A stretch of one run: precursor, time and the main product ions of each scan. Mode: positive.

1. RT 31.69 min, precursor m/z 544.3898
#1 106.8982 20
#2 113.0211 19
#3 140.1432 26
#4 231.2290 16
#5 236.1879 18
#6 277.8499 19
#7 321.9101 16
#8 341.6923 18
#9 398.2191 21
#10 399.3683 24
#11 401.2224 100
#12 409.8133 21
#13 457.2867 91

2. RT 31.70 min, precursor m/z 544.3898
#1 270.2626 5
#2 432.3093 4
#3 457.3146 100
#4 459.5525 4
#5 487.7555 6
#6 488.5061 21
#7 498.5183 7
#8 525.4677 9
#9 526.5114 26
#10 527.5056 13

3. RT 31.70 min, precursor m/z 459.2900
#1 347.1397 21
#2 385.1924 4
#3 402.2268 31
#4 403.1935 38
#5 403.2328 100
#6 441.2553 25

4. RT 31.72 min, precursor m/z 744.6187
#1 156.1380 3
#2 184.0730 9
#3 322.2344 12
#4 348.2506 1
#5 476.3575 3
#6 477.3647 25
#7 503.3789 1
#8 589.4899 13
#9 631.4835 2
#10 632.4945 23
#11 744.6201 100

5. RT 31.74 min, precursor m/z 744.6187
#1 322.2687 16
#2 476.4779 11
#3 477.4458 64
#4 478.1664 5
#5 589.6183 35
#6 631.5931 23
#7 632.6185 100
#8 726.6367 4

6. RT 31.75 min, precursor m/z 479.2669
#1 140.1712 6
#2 335.3761 4
#3 359.3663 4
#4 391.4225 6
#5 405.4386 7
#6 419.3984 10
#7 421.3680 10
#8 422.3929 8
#9 423.3661 20
#10 433.5035 6
#11 447.5094 7
#12 460.4589 44
#13 461.4835 100
#14 462.5301 20

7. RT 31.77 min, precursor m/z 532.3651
#1 389.2846 11
#2 420.3370 19
#3 447.4651 11
#4 457.3778 72
#5 458.4146 15
#6 471.3098 36
#7 473.3972 12
#8 474.5429 14
#9 475.3403 12
#10 476.3997 24
#11 489.3497 32
#12 513.5093 46
#13 514.4612 100
#14 515.5122 55

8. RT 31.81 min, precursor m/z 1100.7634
#1 227.2092 100
#2 271.2516 5
#3 359.3503 10
#4 857.7697 7
#5 1083.2261 4
#6 1084.0132 20

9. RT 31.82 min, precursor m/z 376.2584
#1 137.1716 8
#2 163.1812 6
#3 207.2632 9
#4 209.2510 7
#5 222.1819 28
#6 250.2819 8
#7 274.3434 6
#8 293.2965 49
#9 302.2110 23
#10 318.3118 6
#11 320.3084 47
#12 341.2268 6
#13 358.3642 100
#14 359.3134 24

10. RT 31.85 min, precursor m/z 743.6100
#1 322.2567 7
#2 476.4363 42
#3 477.4139 10
#4 544.5186 8
#5 545.6371 6
#6 588.6027 14
#7 589.6064 7
#8 630.6311 27
#9 631.5989 100

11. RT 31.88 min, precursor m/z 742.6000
#1 98.0962 5
#2 184.0729 6
#3 286.3096 4
#4 322.2341 12
#5 390.2962 4
#6 460.3625 5
#7 476.3573 32
#8 477.3648 4
#9 501.3649 5
#10 544.4193 29
#11 588.4817 12
#12 630.4799 60
#13 656.5432 4
#14 742.6045 100

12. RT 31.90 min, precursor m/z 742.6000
#1 286.3280 7
#2 476.4549 10
#3 477.4383 7
#4 501.4919 4
#5 544.5165 26
#6 588.5981 7
#7 589.6117 5
#8 630.5758 100
#9 656.6646 9

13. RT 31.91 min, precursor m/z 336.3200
#1 97.1070 12
#2 111.1038 12
#3 125.1471 8
#4 133.1317 5
#5 166.1552 13
#6 178.1966 12
#7 208.2260 13
#8 220.2539 13
#9 222.2128 10
#10 248.2872 12
#11 262.2866 10
#12 301.2021 7
#13 318.3533 100
#14 319.3718 20

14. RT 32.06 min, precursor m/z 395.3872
#1 109.1011 7
#2 129.1021 10
#3 340.2488 7
#4 340.3547 6
#5 354.3725 100
#6 368.3878 9

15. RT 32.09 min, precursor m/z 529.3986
#1 363.3634 6
#2 389.3923 8
#3 403.3672 7
#4 407.3517 9
#5 455.4129 10
#6 469.4401 11
#7 471.4272 16
#8 473.3482 75
#9 485.4887 7
#10 493.7149 7
#11 494.5642 8
#12 510.6614 22
#13 511.5015 100
#14 512.4248 17

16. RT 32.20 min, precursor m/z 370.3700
#1 116.1069 5
#2 285.2782 11
#3 296.3029 9
#4 310.3460 17
#5 311.2939 5
#6 312.3253 7
#7 322.3464 13
#8 324.3252 17
#9 325.3286 6
#10 340.3568 100
#11 341.3598 5
#12 342.3622 6
#13 352.3574 41
#14 370.3713 67

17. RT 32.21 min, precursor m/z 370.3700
#1 285.2753 11
#2 312.3572 7
#3 314.2175 4
#4 324.4006 6
#5 340.4041 40
#6 341.3813 9
#7 342.3767 5
#8 352.3945 87
#9 353.3574 100

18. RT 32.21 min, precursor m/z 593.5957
#1 109.1009 4
#2 135.0800 4
#3 140.1430 6
#4 177.0881 4
#5 184.0728 17
#6 309.1249 6
#7 368.2751 51
#8 369.2780 48
#9 480.3993 35
#10 481.4028 100
#11 537.2745 4

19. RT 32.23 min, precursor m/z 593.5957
#1 284.3121 100
#2 310.3752 14
#3 368.3736 6
#4 369.4492 6
#5 480.4948 18
#6 481.5284 64
#7 533.5125 6
#8 535.6266 5
#9 537.3498 10
#10 557.4901 4
#11 575.5491 31
#12 576.4698 8
#13 585.2581 12
#14 593.5892 20

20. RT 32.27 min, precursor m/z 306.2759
#1 125.0892 40
#2 137.0646 76
#3 138.1756 95
#4 170.0409 100
#5 176.2169 56
#6 203.2292 87
#7 206.0041 54
#8 218.2375 92
#9 221.1713 73
#10 236.2245 33
#11 245.0880 45
#12 250.0806 51
#13 264.3043 75
#14 289.3015 43

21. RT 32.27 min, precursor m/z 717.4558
#1 135.0800 14
#2 149.0957 7
#3 160.0964 9
#4 184.0726 10
#5 191.1426 100
#6 604.4399 42
#7 605.4352 16

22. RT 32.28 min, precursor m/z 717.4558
#1 191.0688 10
#2 410.1861 4
#3 532.2986 8
#4 588.3579 4
#5 604.5194 23
#6 605.5508 14
#7 644.3928 33
#8 699.7091 13
#9 700.4872 100
#10 701.2222 4

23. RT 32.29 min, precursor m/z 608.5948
#1 284.2878 65
#2 423.4428 18
#3 496.4651 10
#4 503.3202 10
#5 523.3347 5
#6 524.5094 5
#7 548.5210 6
#8 550.5374 11
#9 551.5345 4
#10 552.4534 13
#11 562.5385 13
#12 573.6077 6
#13 590.5093 100
#14 591.4896 36

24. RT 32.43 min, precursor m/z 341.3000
#1 81.0902 17
#2 95.1074 27
#3 97.0852 26
#4 109.1094 23
#5 111.1129 22
#6 123.1279 19
#7 137.1061 15
#8 228.2720 10
#9 249.2868 15
#10 267.2803 49
#11 285.3165 100
#12 295.3300 9
#13 296.3549 20
#14 323.3650 32

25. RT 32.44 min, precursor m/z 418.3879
#1 95.0559 5
#2 111.0686 5
#3 113.0114 30
#4 130.9863 100
#5 132.0780 5
#6 163.1990 4
#7 287.3049 5
#8 362.2307 7
#9 400.3744 21
#10 401.3314 6

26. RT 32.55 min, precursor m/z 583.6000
#1 185.2061 10
#2 285.3305 12
#3 286.3223 19
#4 298.3383 54
#5 299.3009 100
#6 300.2960 53
#7 481.3989 10
#8 509.3949 11
#9 523.5062 11
#10 525.5312 13
#11 527.2012 71
#12 528.1830 12
#13 565.4895 68
#14 566.5674 20

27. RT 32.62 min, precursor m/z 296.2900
#1 97.0835 29
#2 111.0806 16
#3 142.0765 11
#4 170.1812 16
#5 181.1718 19
#6 194.2074 10
#7 199.1589 19
#8 212.1523 16
#9 224.1774 15
#10 238.2284 31
#11 239.2678 39
#12 240.2323 18
#13 278.2273 100
#14 279.2397 23

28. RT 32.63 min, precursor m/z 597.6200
#1 298.3239 50
#2 299.3307 100
#3 300.3498 57
#4 339.3973 8
#5 465.5016 11
#6 521.5814 8
#7 523.5667 18
#8 537.6888 39
#9 539.5492 28
#10 541.5938 14
#11 555.3970 9
#12 578.8793 9
#13 579.5565 74
#14 580.5249 33

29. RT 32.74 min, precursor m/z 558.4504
#1 419.4808 6
#2 497.3671 22
#3 498.4557 11
#4 499.6062 7
#5 500.4611 20
#6 501.5415 11
#7 502.3988 18
#8 515.4223 23
#9 522.4679 8
#10 523.4084 64
#11 526.4461 7
#12 539.6007 22
#13 540.5712 100
#14 541.5027 53

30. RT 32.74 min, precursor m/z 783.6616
#1 146.9813 50
#2 181.0831 4
#3 184.0730 100
#4 185.0768 14
#5 470.2927 11
#6 578.5205 11
#7 600.4965 8

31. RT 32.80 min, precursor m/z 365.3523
#1 109.0947 8
#2 111.1176 5
#3 123.1574 12
#4 155.1632 5
#5 221.2748 5
#6 225.2296 6
#7 253.2869 6
#8 281.2362 5
#9 289.3610 9
#10 309.3835 12
#11 329.3132 15
#12 347.3439 100
#13 348.3488 6
#14 350.4321 7

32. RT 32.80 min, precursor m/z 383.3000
#1 354.3723 11
#2 355.3754 18
#3 365.3226 1
#4 383.3002 100

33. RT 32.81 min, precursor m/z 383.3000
#1 200.2022 4
#2 257.2003 5
#3 323.2521 22
#4 327.2630 10
#5 338.3517 5
#6 365.4231 100

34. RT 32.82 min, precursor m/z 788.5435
#1 184.0186 35
#2 390.2355 5
#3 603.6193 100
#4 647.6618 4
#5 674.5573 9
#6 675.7235 4
#7 676.6393 5
#8 752.6315 4
#9 754.6479 13
#10 770.5925 58
#11 771.6198 5

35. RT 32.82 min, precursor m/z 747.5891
#1 157.0660 1
#2 184.0728 11
#3 185.0768 1
#4 406.2961 1
#5 407.2929 4
#6 441.3391 1
#7 463.2175 1
#8 463.3174 1
#9 465.2322 1
#10 480.3334 2
#11 481.3298 6
#12 747.5902 100

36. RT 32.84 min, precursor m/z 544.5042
#1 140.1295 5
#2 405.4278 44
#3 431.4867 9
#4 432.4731 100
#5 488.3637 6
#6 526.5541 14
#7 527.4770 4

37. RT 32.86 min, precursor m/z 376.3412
#1 218.1809 5
#2 250.2791 5
#3 264.2233 4
#4 293.2671 7
#5 302.3660 8
#6 341.2831 6
#7 358.2007 31
#8 359.3461 100

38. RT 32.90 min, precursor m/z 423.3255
#1 113.0440 8
#2 127.0563 17
#3 319.3577 22
#4 333.3580 10
#5 363.4098 8
#6 365.3872 7
#7 367.2987 13
#8 375.4227 11
#9 377.4012 9
#10 382.2803 24
#11 387.4095 9
#12 404.4660 14
#13 405.4132 100
#14 406.4333 8

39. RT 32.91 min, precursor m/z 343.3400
#1 81.1141 5
#2 95.1014 8
#3 97.1300 7
#4 109.1317 7
#5 111.1219 5
#6 123.1186 4
#7 268.3204 14
#8 269.3102 4
#9 286.3276 27
#10 287.3306 14
#11 315.3645 100
#12 316.0304 5
#13 324.3907 48
#14 325.3798 65

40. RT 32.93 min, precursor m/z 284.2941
#1 88.0891 14
#2 130.1206 12
#3 150.9502 13
#4 170.1408 10
#5 184.1483 37
#6 195.1076 16
#7 198.1741 13
#8 212.1942 16
#9 224.0667 22
#10 228.2881 18
#11 239.2386 10
#12 241.9863 13
#13 249.2247 8
#14 266.3231 100

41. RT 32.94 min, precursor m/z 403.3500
#1 356.3991 4
#2 366.3786 59
#3 367.3705 9
#4 384.3960 100
#5 385.3890 15

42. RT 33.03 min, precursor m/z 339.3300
#1 95.0537 8
#2 97.0907 7
#3 109.0869 8
#4 111.0676 5
#5 123.0365 7
#6 135.0312 5
#7 151.0765 6
#8 225.1870 6
#9 247.2535 5
#10 255.1942 4
#11 265.2794 8
#12 283.2481 6
#13 303.3136 36
#14 321.3017 100

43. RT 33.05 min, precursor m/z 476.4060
#1 209.1434 5
#2 321.2774 17
#3 364.2897 100
#4 365.2252 5
#5 420.2747 10
#6 457.4808 8
#7 458.4285 18
#8 459.3539 27

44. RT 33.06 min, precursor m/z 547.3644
#1 434.4505 18
#2 435.4388 9
#3 473.4654 6
#4 487.4469 9
#5 489.5175 18
#6 490.4902 11
#7 491.3026 22
#8 501.5479 6
#9 511.5576 15
#10 514.5002 11
#11 515.5226 16
#12 528.6324 23
#13 529.5273 100
#14 530.5272 24

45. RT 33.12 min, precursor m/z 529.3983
#1 383.4116 9
#2 417.4455 9
#3 447.9201 9
#4 455.3971 12
#5 469.3859 9
#6 471.3640 21
#7 473.4073 64
#8 485.5438 10
#9 487.4037 7
#10 493.5419 10
#11 495.5777 16
#12 510.7150 56
#13 511.5497 100
#14 512.3553 9

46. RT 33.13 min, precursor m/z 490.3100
#1 321.1239 6
#2 322.1275 6
#3 377.1870 36
#4 378.1900 100
#5 433.2479 10
#6 434.2529 67
#7 490.3132 12

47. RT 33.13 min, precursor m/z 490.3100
#1 378.2587 7
#2 433.3366 21
#3 434.3173 100
#4 434.9852 5
#5 473.4320 32

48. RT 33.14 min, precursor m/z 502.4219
#1 221.1945 7
#2 235.1869 5
#3 347.3263 19
#4 373.3950 5
#5 390.3521 100
#6 391.2660 5
#7 445.3802 6
#8 446.3719 15
#9 467.4190 12
#10 483.4813 8
#11 484.4750 46
#12 485.3810 21

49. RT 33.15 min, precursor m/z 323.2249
#1 109.1324 12
#2 111.1467 7
#3 123.0488 21
#4 125.1331 7
#5 137.0977 12
#6 151.1291 7
#7 179.2196 7
#8 239.2490 15
#9 253.2767 6
#10 265.2661 9
#11 267.2439 8
#12 281.2611 7
#13 287.2968 15
#14 305.3179 100

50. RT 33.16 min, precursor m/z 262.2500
#1 107.1158 15
#2 121.1542 20
#3 136.1628 21
#4 143.1237 12
#5 149.0678 22
#6 178.1829 19
#7 187.1322 13
#8 189.0976 30
#9 192.1924 20
#10 202.1235 26
#11 205.2017 45
#12 243.2505 49
#13 244.2045 100
#14 245.1038 79

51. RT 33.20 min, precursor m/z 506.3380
#1 393.4708 15
#2 394.3921 16
#3 432.4913 5
#4 446.5258 9
#5 448.4971 13
#6 450.3853 11
#7 464.4360 11
#8 470.5034 9
#9 471.3554 6
#10 476.4788 5
#11 478.5446 5
#12 488.5360 100
#13 489.5896 23
#14 497.5163 8

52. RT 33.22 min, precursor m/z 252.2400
#1 138.0865 25
#2 140.1337 19
#3 153.1040 27
#4 180.1885 100
#5 195.2267 10

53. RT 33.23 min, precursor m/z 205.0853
#1 107.0980 5
#2 109.0349 15
#3 121.0635 19
#4 123.0056 10
#5 135.0668 63
#6 147.0556 8
#7 148.1409 5
#8 148.9993 56
#9 159.0770 7
#10 161.1153 13
#11 163.0682 100
#12 163.9891 9
#13 187.2188 30
#14 188.0553 8

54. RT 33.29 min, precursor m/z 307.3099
#1 139.1187 9
#2 153.0817 11
#3 163.0896 18
#4 178.1542 10
#5 191.2346 14
#6 205.2032 12
#7 209.2182 8
#8 223.2646 9
#9 235.2793 24
#10 242.8086 12
#11 250.2724 31
#12 251.1683 16
#13 289.2748 100
#14 307.3138 52

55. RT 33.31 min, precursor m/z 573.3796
#1 286.3187 29
#2 287.2875 23
#3 461.5164 15
#4 485.5722 8
#5 513.5007 13
#6 514.4791 9
#7 515.4890 33
#8 516.4672 27
#9 517.4231 21
#10 529.5529 11
#11 537.5474 8
#12 554.6339 59
#13 555.5208 100
#14 556.4328 9

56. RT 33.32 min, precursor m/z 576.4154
#1 421.3600 12
#2 448.5121 14
#3 463.4250 37
#4 464.4563 24
#5 488.5259 15
#6 489.4511 76
#7 516.4304 14
#8 517.4291 34
#9 518.5876 27
#10 519.6224 52
#11 544.3666 23
#12 557.5500 66
#13 558.5197 100
#14 559.4307 38

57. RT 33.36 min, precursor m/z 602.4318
#1 489.4905 16
#2 490.4628 9
#3 515.3945 100
#4 542.5755 5
#5 544.4872 11
#6 546.1855 22
#7 566.8699 4
#8 583.8002 17
#9 584.5797 45
#10 585.5270 23

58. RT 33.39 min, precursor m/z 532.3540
#1 309.2642 8
#2 419.5095 9
#3 420.3448 22
#4 472.3923 26
#5 473.4227 17
#6 474.5484 26
#7 475.4096 23
#8 476.3453 80
#9 485.8740 8
#10 489.4530 19
#11 496.6916 10
#12 513.5406 33
#13 514.4854 100
#14 515.5365 36

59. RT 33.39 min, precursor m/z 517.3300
#1 227.1998 11
#2 348.1436 8
#3 349.1464 8
#4 403.2024 8
#5 404.2055 58
#6 405.2084 100
#7 460.2678 25
#8 461.2710 98
#9 517.3345 31

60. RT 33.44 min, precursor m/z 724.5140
#1 199.1096 32
#2 210.1367 100
#3 227.1531 39
#4 625.6100 4
#5 626.6441 4
#6 630.6222 32
#7 706.7234 9
#8 707.6353 5

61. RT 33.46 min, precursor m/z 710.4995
#1 194.9902 15
#2 196.1325 100
#3 569.5483 7
#4 652.6655 4
#5 692.6796 8

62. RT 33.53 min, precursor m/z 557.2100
#1 183.1803 13
#2 340.0724 10
#3 445.4643 6
#4 497.5333 6
#5 499.5135 5
#6 500.3775 10
#7 501.4178 17
#8 538.3646 14
#9 539.5764 47
#10 540.2720 100

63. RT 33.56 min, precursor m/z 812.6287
#1 120.9659 18
#2 184.0728 41
#3 207.9975 100
#4 588.4491 6
#5 605.5479 26
#6 627.5297 13
#7 629.4675 4

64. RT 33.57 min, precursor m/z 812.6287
#1 207.9517 15
#2 298.3113 37
#3 459.4044 7
#4 515.3974 100
#5 605.6548 15
#6 627.7002 22
#7 671.6774 6
#8 700.7317 9
#9 714.7793 10
#10 725.5945 19
#11 752.7321 5
#12 753.6125 17
#13 778.5692 6
#14 794.6387 22

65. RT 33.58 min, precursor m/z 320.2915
#1 97.1273 24
#2 109.0831 35
#3 123.1088 26
#4 151.1991 37
#5 152.1466 13
#6 177.2244 14
#7 191.1570 13
#8 218.2150 16
#9 238.2745 15
#10 260.2390 19
#11 265.2346 23
#12 292.3212 15
#13 301.3020 100
#14 303.3595 23

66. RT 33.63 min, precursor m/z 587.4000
#1 474.7667 7
#2 475.4194 8
#3 485.4766 7
#4 513.4894 9
#5 515.3006 34
#6 527.4921 10
#7 528.4014 7
#8 529.5430 45
#9 530.6445 12
#10 531.4923 22
#11 543.5264 9
#12 551.6298 10
#13 568.5509 17
#14 569.5110 100

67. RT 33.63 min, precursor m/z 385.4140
#1 188.0826 6
#2 189.0904 23
#3 217.1215 100

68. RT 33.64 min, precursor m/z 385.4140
#1 189.1068 11
#2 217.1215 100
#3 301.2468 5
#4 324.3838 4
#5 329.2246 6
#6 367.3447 28
#7 368.4200 5

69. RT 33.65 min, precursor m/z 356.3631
#1 90.0177 6
#2 203.1792 21
#3 217.1987 12
#4 231.1677 45
#5 245.2922 9
#6 273.2440 100
#7 283.3489 5
#8 287.3203 4
#9 297.3342 7
#10 300.3694 10
#11 301.2866 41
#12 315.1934 5
#13 339.3987 76
#14 340.2932 13

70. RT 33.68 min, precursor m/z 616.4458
#1 476.5693 35
#2 477.4702 19
#3 502.4959 21
#4 503.5029 100
#5 504.4976 33
#6 515.4149 42
#7 516.4697 18
#8 517.4385 75
#9 518.5069 17
#10 529.4121 40
#11 558.5489 20
#12 597.6747 18
#13 598.5730 65
#14 599.5907 34

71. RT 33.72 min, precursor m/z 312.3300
#1 240.2566 13
#2 256.2758 100
#3 256.9921 5
#4 270.2798 5
#5 276.2738 11
#6 294.3236 46
#7 295.2592 21

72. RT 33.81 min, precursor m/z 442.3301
#1 95.0848 3
#2 149.0588 3
#3 273.1487 4
#4 296.3290 4
#5 297.3353 3
#6 316.1996 3
#7 323.3305 5
#8 357.1453 11
#9 369.2394 4
#10 386.2305 3
#11 406.4064 3
#12 423.4382 3
#13 424.4161 5
#14 442.3333 100

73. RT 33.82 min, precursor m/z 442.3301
#1 369.2126 26
#2 386.3712 4
#3 425.3870 100

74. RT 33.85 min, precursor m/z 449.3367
#1 123.0517 5
#2 247.1878 6
#3 375.3598 9
#4 389.4308 20
#5 391.4077 12
#6 393.2486 14
#7 413.4340 9
#8 417.4328 5
#9 421.4061 5
#10 430.5169 9
#11 431.4310 100
#12 432.3777 7

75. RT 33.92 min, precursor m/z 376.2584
#1 123.0813 11
#2 222.1809 37
#3 236.2835 19
#4 292.2845 7
#5 293.2335 50
#6 302.2805 19
#7 316.2577 9
#8 317.2320 7
#9 318.3961 8
#10 320.3439 52
#11 341.3256 9
#12 357.4201 13
#13 358.3293 100
#14 359.3196 25

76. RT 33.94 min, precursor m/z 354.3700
#1 103.0810 64
#2 175.0885 45
#3 295.3349 5
#4 298.2879 6
#5 309.3145 12
#6 318.3529 9
#7 326.3674 80
#8 336.3823 100
#9 337.2803 29

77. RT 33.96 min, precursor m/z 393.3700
#1 109.0672 10
#2 123.0829 9
#3 136.0488 7
#4 137.0496 8
#5 151.1537 6
#6 165.1062 8
#7 281.2230 10
#8 309.2288 6
#9 335.3597 74
#10 337.2907 9
#11 351.4005 13
#12 357.4101 12
#13 375.3937 94
#14 376.3117 100

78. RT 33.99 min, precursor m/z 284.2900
#1 166.1973 23
#2 170.1391 11
#3 202.0766 13
#4 208.1587 12
#5 226.2136 9
#6 227.2801 17
#7 238.2168 13
#8 239.3027 10
#9 242.1484 14
#10 248.1888 26
#11 249.2112 11
#12 265.2652 15
#13 266.2781 100
#14 267.2457 44

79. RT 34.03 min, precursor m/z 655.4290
#1 328.3733 63
#2 385.2760 9
#3 469.4276 12
#4 543.5839 9
#5 567.5913 15
#6 581.4360 8
#7 595.5823 38
#8 597.4941 18
#9 598.4631 12
#10 599.4343 28
#11 621.5599 8
#12 623.4266 8
#13 637.4428 100
#14 638.4748 38

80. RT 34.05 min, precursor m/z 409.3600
#1 109.0645 5
#2 123.0977 13
#3 151.1026 6
#4 153.1159 9
#5 269.2323 5
#6 335.3456 5
#7 349.3380 13
#8 351.3589 7
#9 353.3080 61
#10 363.4263 4
#11 373.4033 12
#12 390.4740 14
#13 391.4223 100
#14 392.4093 10

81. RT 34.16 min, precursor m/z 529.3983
#1 469.4746 5
#2 471.4029 8
#3 473.3426 100
#4 482.5733 15
#5 483.4402 7
#6 510.8342 12
#7 511.5579 36
#8 512.6108 10

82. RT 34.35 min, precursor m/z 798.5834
#1 184.0447 14
#2 390.4097 11
#3 409.3723 20
#4 532.2572 15
#5 613.6758 24
#6 657.7784 16
#7 686.7448 25
#8 738.5223 11
#9 739.5146 31
#10 755.6615 15
#11 762.6539 11
#12 764.6782 27
#13 780.6696 100
#14 781.6713 13

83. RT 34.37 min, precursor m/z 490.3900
#1 273.0659 16
#2 305.2416 5
#3 391.3199 7
#4 434.3123 12
#5 455.3374 7
#6 473.4030 100

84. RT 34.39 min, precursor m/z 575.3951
#1 462.4212 4
#2 463.4440 11
#3 487.4962 10
#4 515.4962 8
#5 516.4674 5
#6 517.5034 26
#7 518.8115 20
#8 519.4630 19
#9 529.5526 5
#10 530.5206 25
#11 539.5403 9
#12 556.4573 20
#13 557.4764 100
#14 558.5175 16

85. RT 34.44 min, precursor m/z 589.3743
#1 477.4711 30
#2 501.5374 9
#3 504.3787 16
#4 515.5558 12
#5 528.8587 11
#6 529.6550 35
#7 530.4970 55
#8 531.5745 34
#9 533.4153 21
#10 543.6632 9
#11 545.6572 11
#12 553.5457 11
#13 570.6605 31
#14 571.5706 100

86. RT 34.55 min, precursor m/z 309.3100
#1 66.9405 6
#2 83.0955 26
#3 109.1366 26
#4 111.1408 24
#5 123.0915 38
#6 137.0943 13
#7 139.1007 6
#8 151.0954 25
#9 165.2010 13
#10 193.2352 16
#11 207.2226 16
#12 239.2977 10
#13 253.2566 14
#14 291.2399 100

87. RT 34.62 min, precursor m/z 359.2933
#1 149.0159 63
#2 163.2124 9
#3 177.2060 9
#4 191.1364 15
#5 201.1422 29
#6 215.1687 45
#7 217.1956 10
#8 219.1878 8
#9 231.2012 9
#10 233.1747 19
#11 257.2285 10
#12 301.2590 22
#13 303.3187 9
#14 341.3516 100

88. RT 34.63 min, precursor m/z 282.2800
#1 156.1470 7
#2 182.2057 9
#3 184.1926 7
#4 198.2378 8
#5 199.2020 7
#6 210.1430 10
#7 212.1332 12
#8 222.1948 24
#9 224.2489 12
#10 225.2558 15
#11 226.2477 10
#12 247.2504 60
#13 264.3025 58
#14 265.2787 100

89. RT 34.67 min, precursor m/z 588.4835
#1 449.2923 8
#2 476.4998 19
#3 486.5436 7
#4 503.7534 7
#5 525.6077 7
#6 528.4963 10
#7 529.8541 10
#8 530.5224 100
#9 531.4639 15
#10 543.5627 17
#11 544.5591 10
#12 553.4886 8
#13 570.6140 83
#14 571.5131 21

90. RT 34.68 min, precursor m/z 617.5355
#1 530.4301 100

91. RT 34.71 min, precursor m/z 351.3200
#1 123.0751 9
#2 151.1596 9
#3 207.2057 9
#4 221.2057 9
#5 225.2050 8
#6 253.2270 9
#7 267.2364 14
#8 281.2282 9
#9 295.2634 11
#10 305.3603 14
#11 315.3333 16
#12 320.3167 18
#13 321.2909 44
#14 333.3533 100

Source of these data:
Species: Homo sapiens
Mass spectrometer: LTQ Orbitrap Velos
This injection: material: primary human airway epithelial cells; treatment: mock infection; method: lipidomics LC-MS/MS positive mode, HSS T3 column, LTQ Orbitrap Velos; time: 0 h
Project: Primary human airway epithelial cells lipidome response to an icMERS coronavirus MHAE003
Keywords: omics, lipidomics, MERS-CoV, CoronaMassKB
